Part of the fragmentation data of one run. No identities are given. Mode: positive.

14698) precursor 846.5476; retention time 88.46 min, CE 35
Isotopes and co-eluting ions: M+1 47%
828.667 (100); 827.999 (22); 819.242 (3); 812.349 (2); 810.415 (73); 800.341 (2); 792.632 (24); 786.559 (3); 785.459 (3); 748.054 (2);
746.394 (12); 729.644 (6); 728.457 (45); 710.573 (2); 706.543 (6); 688.551 (97); 606.196 (7); 544.793 (2); 535.474 (2); 510.685 (2);
505.117 (3)

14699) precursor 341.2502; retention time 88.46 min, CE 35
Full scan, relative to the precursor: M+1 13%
323.292 (100); 305.207 (3); 247.207 (3)

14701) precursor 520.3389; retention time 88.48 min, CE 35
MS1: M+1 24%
502.424 (100); 184.018 (14)

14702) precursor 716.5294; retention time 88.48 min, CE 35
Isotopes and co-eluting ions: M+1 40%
699.593 (46); 698.723 (100); 697.419 (11); 688.701 (28); 663.341 (18); 661.956 (22); 655.458 (12); 630.703 (15); 618.578 (43); 611.138 (27);
607.318 (25); 603.423 (18); 582.540 (16); 581.088 (12); 577.545 (21); 575.876 (11); 548.242 (25); 535.925 (26); 529.367 (16); 433.410 (12);
423.365 (74); 405.473 (28); 404.468 (24); 374.715 (20); 335.275 (27); 327.252 (27); 317.148 (35); 233.068 (12)

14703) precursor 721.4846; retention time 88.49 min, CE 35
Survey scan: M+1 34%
703.480 (10); 702.609 (4); 637.534 (13); 622.590 (9); 621.519 (100); 608.605 (12); 607.480 (82); 595.362 (2); 581.504 (11); 564.300 (5);
563.508 (33); 553.438 (2); 549.349 (3); 507.488 (4); 463.319 (3); 409.426 (73); 391.356 (36); 390.666 (4); 353.274 (49); 336.355 (2);
335.301 (44)

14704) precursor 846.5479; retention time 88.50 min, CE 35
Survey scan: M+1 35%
828.422 (100); 810.522 (50); 803.335 (2); 792.531 (18); 746.540 (12); 728.463 (39); 706.395 (5); 688.856 (10); 688.247 (46); 606.062 (4);
566.404 (3); 534.428 (4)

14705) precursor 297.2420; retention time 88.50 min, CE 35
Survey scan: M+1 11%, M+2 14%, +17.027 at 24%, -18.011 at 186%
279.162 (100); 261.097 (2); 251.234 (3); 239.173 (15); 237.156 (6); 225.200 (3); 213.243 (3); 210.967 (4); 197.082 (9); 183.170 (2)

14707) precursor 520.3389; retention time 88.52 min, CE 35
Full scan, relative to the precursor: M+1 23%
503.498 (52); 502.450 (100); 184.007 (21)

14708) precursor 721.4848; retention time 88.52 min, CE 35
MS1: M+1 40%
703.676 (17); 637.393 (9); 633.532 (2); 622.637 (11); 621.502 (100); 608.469 (3); 607.441 (68); 603.433 (2); 596.665 (2); 581.639 (11);
564.456 (4); 563.451 (36); 549.562 (2); 463.378 (7); 449.356 (4); 410.496 (3); 409.352 (70); 407.273 (2); 391.310 (62); 353.300 (68);
335.316 (41)

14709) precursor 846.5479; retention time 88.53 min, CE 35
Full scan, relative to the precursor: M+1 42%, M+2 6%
828.525 (100); 827.803 (9); 810.567 (58); 792.599 (9); 785.775 (2); 746.513 (13); 730.620 (3); 728.508 (47); 706.545 (12); 688.484 (58);
668.635 (2); 606.346 (5); 589.387 (4); 570.340 (2); 369.903 (3)

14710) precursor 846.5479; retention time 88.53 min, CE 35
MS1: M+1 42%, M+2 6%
831.408 (100); 830.581 (45); 829.470 (38); 812.547 (27); 811.525 (21); 796.024 (2); 794.519 (6); 793.586 (2); 748.469 (4); 747.490 (3);
743.644 (2); 743.007 (3); 730.409 (17); 729.441 (11); 727.337 (4); 707.521 (6); 699.308 (2); 690.502 (12); 689.567 (19); 655.178 (3);
646.467 (3); 637.338 (3); 607.402 (3); 461.232 (2); 441.169 (3); 373.265 (10); 317.825 (2); 311.216 (8)

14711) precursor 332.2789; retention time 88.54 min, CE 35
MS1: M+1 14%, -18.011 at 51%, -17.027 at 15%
323.303 (15); 314.993 (64); 314.268 (100); 300.775 (16); 296.863 (5); 286.014 (13); 283.162 (17); 279.274 (46); 269.221 (20); 265.214 (15);
254.810 (17); 249.128 (6); 241.185 (7); 227.156 (35); 223.158 (13); 211.002 (21); 205.985 (14); 205.010 (5); 202.975 (28); 200.971 (14);
198.861 (9); 197.115 (10); 193.238 (14); 168.806 (5); 165.192 (11); 161.863 (10); 125.035 (7); 107.058 (10)

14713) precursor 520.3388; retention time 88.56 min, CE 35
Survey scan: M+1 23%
503.411 (42); 502.437 (100); 184.043 (20)

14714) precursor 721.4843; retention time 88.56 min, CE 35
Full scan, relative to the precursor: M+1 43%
704.702 (5); 703.605 (31); 698.983 (5); 694.539 (6); 680.059 (4); 637.508 (3); 622.707 (28); 621.522 (100); 608.469 (14); 607.508 (83);
602.399 (5); 597.427 (6); 581.443 (23); 563.384 (32); 549.641 (5); 534.501 (5); 492.433 (4); 449.415 (3); 410.218 (10); 409.346 (86);
392.471 (4); 391.349 (83); 354.409 (8); 353.354 (64); 351.297 (5); 336.199 (6); 335.337 (71); 219.224 (5)

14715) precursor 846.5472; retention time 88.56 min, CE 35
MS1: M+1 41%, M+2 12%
831.350 (100); 830.615 (33); 829.470 (27); 813.263 (2); 812.306 (10); 811.522 (5); 794.752 (5); 748.358 (2); 747.668 (3); 743.123 (6);
730.535 (11); 729.498 (18); 728.538 (3); 727.171 (18); 708.702 (4); 707.467 (7); 690.467 (10); 689.533 (9); 640.662 (3); 548.987 (3);
535.145 (2); 419.356 (3); 353.090 (3); 309.171 (7)

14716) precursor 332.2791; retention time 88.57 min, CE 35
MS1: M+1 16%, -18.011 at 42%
315.285 (76); 314.341 (100); 304.995 (4); 302.289 (7); 301.059 (9); 297.246 (24); 290.271 (5); 284.128 (6); 283.019 (5); 270.105 (15);
269.137 (7); 246.886 (4); 243.289 (22); 241.255 (4); 239.136 (24); 237.007 (4); 227.233 (34); 213.041 (13); 211.220 (14); 202.075 (3);
195.084 (15); 173.069 (3); 168.841 (4); 134.953 (4); 127.043 (7); 123.102 (7)

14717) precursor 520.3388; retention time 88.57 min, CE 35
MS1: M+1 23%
504.424 (100); 503.376 (26); 185.092 (3); 184.077 (11)

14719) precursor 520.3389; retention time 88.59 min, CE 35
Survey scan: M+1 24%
503.512 (47); 502.430 (100); 184.060 (19)

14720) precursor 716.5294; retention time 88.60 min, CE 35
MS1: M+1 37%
701.567 (10); 700.608 (24); 699.553 (100); 687.301 (6); 682.235 (4); 681.321 (5); 671.643 (4); 630.708 (10); 617.461 (8); 593.951 (4);
559.151 (5); 554.535 (5); 549.183 (10); 548.065 (7); 545.196 (25); 543.405 (4); 520.772 (10); 507.230 (7); 505.413 (31); 483.421 (4);
449.379 (8); 435.243 (5); 422.990 (29); 405.409 (5); 403.393 (7); 352.351 (11); 351.284 (5); 337.348 (4)

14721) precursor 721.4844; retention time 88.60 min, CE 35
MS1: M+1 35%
704.795 (5); 703.497 (10); 637.435 (6); 623.666 (5); 622.547 (31); 621.544 (100); 611.808 (4); 608.435 (30); 607.514 (46); 596.848 (3);
595.601 (4); 583.922 (4); 582.790 (11); 581.530 (10); 564.345 (4); 563.619 (30); 561.506 (4); 550.377 (3); 522.579 (8); 410.364 (12);
409.396 (100); 392.266 (16); 391.363 (93); 354.267 (10); 353.270 (94); 336.251 (8); 335.292 (54); 269.270 (5)

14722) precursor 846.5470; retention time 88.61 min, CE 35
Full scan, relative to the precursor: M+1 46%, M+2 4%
831.425 (100); 830.641 (68); 829.661 (32); 812.494 (14); 811.523 (24); 802.288 (4); 794.728 (4); 793.502 (7); 787.388 (6); 748.286 (7);
730.545 (18); 729.506 (12); 728.527 (6); 727.221 (19); 699.380 (4); 690.480 (16); 689.383 (35); 688.223 (4); 637.403 (6); 593.371 (5);
505.531 (4); 491.504 (4); 416.933 (10); 397.242 (5); 373.175 (13); 356.182 (4); 339.286 (4); 249.276 (4)

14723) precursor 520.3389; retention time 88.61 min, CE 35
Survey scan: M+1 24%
504.520 (100); 503.357 (26); 185.144 (4); 184.081 (7)

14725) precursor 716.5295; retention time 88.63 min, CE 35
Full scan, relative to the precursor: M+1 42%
699.957 (72); 699.120 (94); 690.625 (9); 681.446 (16); 680.415 (15); 673.806 (16); 659.372 (24); 658.418 (43); 631.398 (55); 629.833 (10);
617.171 (23); 601.778 (9); 586.531 (13); 576.649 (9); 570.554 (25); 568.109 (9); 558.539 (26); 551.145 (8); 547.215 (18); 545.689 (19);
527.479 (19); 505.443 (100); 444.864 (13); 423.346 (52); 373.306 (17); 367.389 (29); 229.850 (30); 187.113 (10)

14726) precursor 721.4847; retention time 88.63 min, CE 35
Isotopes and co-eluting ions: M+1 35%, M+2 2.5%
704.632 (2); 703.612 (7); 657.632 (2); 637.622 (2); 634.456 (4); 622.481 (16); 621.427 (54); 609.390 (2); 608.504 (14); 607.538 (37);
595.544 (3); 582.459 (7); 581.460 (8); 564.378 (11); 563.504 (24); 424.911 (2); 410.344 (16); 409.322 (100); 395.225 (3); 392.464 (4);
391.396 (48); 354.294 (13); 353.346 (58); 336.340 (11); 335.297 (44)

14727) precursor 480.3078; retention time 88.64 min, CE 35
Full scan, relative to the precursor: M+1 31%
463.166 (6); 462.239 (100); 458.491 (3); 419.150 (4); 339.314 (56)

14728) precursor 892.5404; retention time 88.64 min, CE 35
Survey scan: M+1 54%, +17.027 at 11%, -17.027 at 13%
875.307 (100); 873.814 (2); 831.127 (2); 787.538 (3); 771.364 (8); 733.077 (2); 726.694 (2); 725.207 (2); 721.650 (3); 721.040 (3);
683.586 (3); 663.542 (3); 593.231 (8); 563.456 (8); 561.591 (2); 529.179 (2); 485.455 (3); 397.107 (3); 373.333 (9); 359.179 (4);
323.220 (4); 311.345 (2)

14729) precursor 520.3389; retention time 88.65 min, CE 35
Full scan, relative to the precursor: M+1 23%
504.445 (100); 503.583 (27); 502.483 (4); 186.098 (7); 185.155 (3); 184.159 (11)

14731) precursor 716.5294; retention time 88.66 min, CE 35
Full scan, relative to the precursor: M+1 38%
711.401 (10); 700.530 (16); 699.397 (100); 686.277 (10); 681.460 (14); 672.539 (31); 671.357 (27); 664.327 (10); 659.304 (9); 650.770 (13);
633.264 (16); 631.728 (10); 619.789 (21); 617.657 (21); 603.813 (15); 601.286 (15); 596.355 (19); 593.361 (8); 545.468 (52); 505.502 (37);
471.525 (7); 423.389 (42); 416.871 (12); 407.412 (9); 405.180 (14); 389.135 (13); 367.360 (20); 353.191 (11)

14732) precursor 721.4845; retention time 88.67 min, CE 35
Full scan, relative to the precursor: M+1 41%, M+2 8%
705.739 (3); 704.502 (10); 703.557 (8); 638.478 (4); 637.500 (7); 623.478 (7); 622.477 (40); 621.428 (85); 613.325 (3); 608.567 (23);
607.522 (71); 596.568 (6); 595.527 (5); 582.387 (5); 581.569 (15); 564.417 (8); 563.531 (16); 549.633 (3); 521.311 (3); 410.409 (37);
409.275 (100); 392.408 (18); 391.285 (51); 354.285 (21); 353.328 (73); 336.298 (10); 335.316 (79); 291.206 (2)

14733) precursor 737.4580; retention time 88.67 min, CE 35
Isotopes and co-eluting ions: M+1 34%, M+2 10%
720.387 (16); 719.543 (91); 718.406 (100); 701.305 (42); 691.902 (10); 685.821 (9); 674.321 (9); 649.295 (14); 647.618 (24); 640.427 (37);
639.668 (43); 637.322 (14); 621.545 (29); 619.378 (70); 614.462 (17); 595.412 (28); 565.608 (9); 545.592 (36); 526.673 (20); 507.266 (15);
503.305 (12); 447.082 (57); 425.490 (28); 369.376 (40); 353.701 (27); 351.413 (50); 341.276 (60); 270.885 (20)

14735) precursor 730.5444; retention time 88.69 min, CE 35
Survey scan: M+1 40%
712.799 (6); 711.499 (9); 702.695 (3); 666.355 (4); 645.551 (12); 627.516 (24); 573.800 (5); 563.490 (15); 545.440 (100); 525.479 (3);
523.335 (7); 517.673 (4); 505.398 (22); 487.431 (4); 477.522 (4); 463.346 (29); 460.698 (3); 445.272 (26); 438.759 (3); 431.449 (4);
423.428 (49); 419.161 (3); 413.296 (2); 397.249 (3); 387.396 (3); 350.997 (3); 345.132 (3); 297.344 (3)

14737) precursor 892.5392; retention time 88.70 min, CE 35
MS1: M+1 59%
875.356 (100); 874.720 (17); 873.558 (4); 856.332 (2); 832.506 (6); 831.258 (3); 782.999 (2); 771.256 (12); 743.523 (4); 727.133 (2);
724.779 (3); 721.387 (4); 681.195 (7); 563.675 (4); 562.195 (4); 549.276 (4); 507.086 (3); 461.116 (2); 442.994 (5); 417.012 (2);
315.227 (3); 308.960 (4)

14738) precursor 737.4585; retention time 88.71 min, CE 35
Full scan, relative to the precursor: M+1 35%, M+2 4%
719.553 (100); 708.468 (22); 701.042 (46); 694.168 (19); 649.553 (40); 648.506 (42); 637.892 (16); 635.274 (11); 621.496 (28); 610.705 (26);
604.351 (32); 575.429 (19); 564.730 (36); 549.663 (14); 542.610 (8); 540.230 (16); 519.424 (6); 481.508 (6); 463.781 (15); 425.669 (35);
409.962 (34); 407.213 (22); 290.092 (18)

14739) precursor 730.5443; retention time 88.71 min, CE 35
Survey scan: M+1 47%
712.574 (5); 695.686 (5); 680.980 (3); 663.740 (4); 645.673 (18); 627.503 (11); 609.345 (4); 592.259 (3); 563.301 (29); 545.446 (100);
527.820 (3); 523.351 (4); 521.586 (6); 517.591 (3); 505.580 (14); 503.658 (3); 489.459 (3); 463.364 (41); 445.285 (11); 436.768 (2);
435.707 (5); 431.349 (4); 423.481 (50); 417.389 (3); 383.336 (3); 351.329 (4); 342.295 (4); 341.397 (3)

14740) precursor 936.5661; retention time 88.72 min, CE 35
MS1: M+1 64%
919.304 (100); 918.667 (16); 900.664 (10); 889.955 (3); 875.192 (5); 847.953 (2); 836.446 (7); 834.168 (5); 831.118 (3); 815.354 (10);
813.265 (2); 774.335 (2); 727.361 (2); 725.342 (4); 674.542 (2); 627.872 (2); 594.482 (2); 567.370 (2); 549.453 (7); 505.320 (2);
487.402 (3); 485.901 (4); 429.195 (3); 417.153 (2); 373.240 (13); 353.225 (4); 308.667 (2)

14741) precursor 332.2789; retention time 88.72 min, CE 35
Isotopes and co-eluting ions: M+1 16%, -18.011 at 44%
329.929 (8); 315.137 (24); 314.285 (68); 300.949 (30); 297.105 (19); 296.148 (7); 287.239 (6); 286.329 (4); 283.016 (47); 279.258 (100);
269.268 (7); 261.205 (4); 239.092 (9); 237.031 (18); 227.216 (31); 212.852 (9); 203.019 (18); 183.017 (21); 172.017 (5); 169.123 (15);
152.935 (7); 151.010 (25); 142.035 (6); 137.063 (13); 132.985 (14); 131.139 (6); 123.033 (4); 108.934 (11)

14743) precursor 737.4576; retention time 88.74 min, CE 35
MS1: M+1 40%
719.643 (76); 718.820 (33); 701.628 (41); 700.530 (31); 693.582 (18); 687.051 (44); 665.585 (17); 659.812 (50); 648.577 (10); 609.548 (87);
605.391 (14); 526.786 (18); 525.360 (28); 519.196 (33); 501.199 (41); 463.861 (25); 457.307 (69); 427.300 (34); 409.246 (100); 407.300 (59);
373.356 (36); 350.326 (45); 346.948 (24); 342.167 (42); 300.342 (19)

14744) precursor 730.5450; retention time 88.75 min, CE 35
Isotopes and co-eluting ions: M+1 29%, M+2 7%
711.614 (5); 681.011 (3); 663.346 (21); 659.473 (3); 645.423 (29); 627.418 (16); 599.488 (4); 595.234 (3); 589.562 (3); 563.344 (18);
554.735 (7); 553.610 (4); 545.436 (100); 527.451 (20); 511.303 (4); 505.482 (11); 502.306 (3); 501.275 (6); 471.438 (3); 463.455 (49);
453.315 (4); 445.408 (11); 431.251 (6); 423.374 (40); 417.337 (10); 414.214 (3); 373.091 (3); 351.286 (3)

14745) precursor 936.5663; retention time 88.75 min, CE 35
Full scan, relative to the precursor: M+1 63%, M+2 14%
919.312 (100); 917.841 (3); 908.593 (2); 901.247 (4); 900.210 (5); 831.547 (4); 814.999 (9); 813.243 (2); 806.354 (3); 787.481 (6);
782.123 (2); 774.758 (9); 773.364 (5); 743.276 (3); 725.297 (2); 702.174 (3); 612.467 (7); 568.724 (3); 548.989 (5); 489.293 (3);
487.242 (2); 484.977 (5); 419.403 (2); 373.118 (19); 358.898 (3); 353.223 (5)

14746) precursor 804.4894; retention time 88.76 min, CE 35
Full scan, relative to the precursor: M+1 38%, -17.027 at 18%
787.325 (100); 786.627 (39); 785.454 (2); 768.508 (12); 750.761 (3); 743.300 (3); 699.416 (6); 683.339 (12); 672.271 (4); 662.441 (4);
654.370 (5); 645.565 (3); 593.728 (4); 567.268 (2); 549.055 (2); 545.621 (2); 529.415 (3); 520.263 (3); 505.257 (3); 445.327 (3);
417.032 (7); 373.090 (2); 353.729 (3); 311.191 (4); 269.240 (2); 251.305 (2)

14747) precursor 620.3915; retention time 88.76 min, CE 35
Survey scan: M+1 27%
602.239 (5); 479.375 (100)

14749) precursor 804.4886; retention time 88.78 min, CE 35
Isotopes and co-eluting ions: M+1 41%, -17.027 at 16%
787.371 (100); 786.608 (20); 785.694 (4); 768.578 (6); 760.440 (3); 743.219 (10); 686.218 (3); 683.264 (17); 681.199 (3); 672.309 (2);
663.362 (3); 654.341 (8); 594.990 (3); 593.235 (9); 548.979 (2); 533.230 (2); 466.384 (3); 445.309 (2); 417.173 (5); 373.168 (9);
328.734 (2); 311.262 (4); 251.124 (2); 249.295 (3)

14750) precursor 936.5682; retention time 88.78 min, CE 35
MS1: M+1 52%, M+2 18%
919.880 (6); 919.242 (100); 901.180 (3); 900.344 (7); 882.732 (4); 875.253 (6); 815.323 (9); 813.263 (3); 787.464 (4); 774.732 (7);
773.582 (3); 744.348 (3); 727.342 (4); 698.842 (4); 647.280 (3); 630.679 (3); 622.609 (4); 612.563 (3); 611.954 (14); 605.530 (4);
441.029 (4); 401.193 (3); 385.060 (4); 373.212 (9); 370.823 (3); 353.098 (6); 309.185 (3); 265.242 (4)

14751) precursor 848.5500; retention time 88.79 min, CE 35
831.367 (100); 830.547 (60); 829.623 (24); 812.552 (45); 811.228 (9); 805.552 (3); 794.454 (6); 793.453 (3); 789.638 (3); 787.326 (12);
762.660 (2); 748.457 (4); 747.243 (7); 730.507 (27); 729.392 (7); 727.121 (14); 707.664 (3); 690.472 (23); 689.438 (13); 672.117 (3);
533.043 (5); 507.409 (3); 419.190 (4); 417.306 (3); 373.259 (13); 353.043 (5); 313.195 (3); 267.200 (5)

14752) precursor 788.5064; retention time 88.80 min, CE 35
770.310 (100); 752.295 (27); 734.212 (5); 670.249 (19); 652.502 (35); 630.349 (16); 629.650 (5); 612.530 (8); 611.542 (8); 603.593 (10);
593.478 (4); 529.574 (4); 505.943 (5); 489.488 (6); 320.388 (3)

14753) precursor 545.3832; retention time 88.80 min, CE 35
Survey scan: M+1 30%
527.566 (100); 526.965 (10); 509.593 (5); 500.841 (2); 489.504 (5); 473.308 (3); 471.488 (17); 453.405 (18); 443.428 (3); 435.511 (11);
431.359 (13); 429.495 (2); 417.388 (6); 407.460 (2); 397.345 (3); 389.440 (6); 372.999 (3); 355.257 (2); 351.351 (3); 343.352 (4);
341.133 (3); 301.375 (3); 299.281 (2); 277.271 (24); 269.219 (3); 243.307 (3); 199.135 (3); 195.124 (4)

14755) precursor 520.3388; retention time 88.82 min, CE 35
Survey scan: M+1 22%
502.398 (100); 184.100 (15)

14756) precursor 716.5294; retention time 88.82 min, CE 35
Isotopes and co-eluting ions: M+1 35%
699.460 (100); 698.646 (50); 671.184 (39); 655.236 (10); 629.564 (8); 620.483 (10); 617.389 (84); 604.620 (24); 603.290 (16); 589.712 (41);
588.669 (9); 576.561 (37); 575.214 (11); 565.474 (18); 534.748 (38); 520.435 (39); 519.561 (10); 513.765 (11); 488.510 (31); 463.227 (14);
431.393 (16); 402.296 (19); 360.418 (25); 351.434 (5); 328.811 (23); 317.253 (35); 294.281 (9)

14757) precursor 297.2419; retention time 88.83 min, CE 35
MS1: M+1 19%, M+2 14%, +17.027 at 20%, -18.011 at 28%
279.126 (100); 261.155 (4); 243.146 (2); 239.200 (13); 237.062 (4); 227.130 (2); 225.127 (4); 221.159 (4); 211.143 (6); 197.132 (8);
183.012 (4); 168.933 (2)

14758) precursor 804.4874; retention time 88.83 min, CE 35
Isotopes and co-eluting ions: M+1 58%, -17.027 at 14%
787.442 (100); 786.784 (64); 785.304 (2); 768.428 (13); 760.341 (5); 743.143 (3); 742.345 (3); 699.302 (8); 683.292 (13); 672.070 (4);
662.532 (4); 657.430 (3); 655.359 (4); 654.519 (7); 645.467 (5); 441.430 (4); 415.159 (4); 373.152 (13); 313.249 (3); 311.333 (2);
249.300 (2)

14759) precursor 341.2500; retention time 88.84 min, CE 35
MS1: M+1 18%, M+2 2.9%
323.319 (100); 305.232 (3); 295.217 (2); 247.254 (3)

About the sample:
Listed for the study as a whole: food metagenome, blank sample
Instrument: LTQ-FT (Thermo Fisher Scientific)
This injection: organism: food metagenome; food: Tofu
Title: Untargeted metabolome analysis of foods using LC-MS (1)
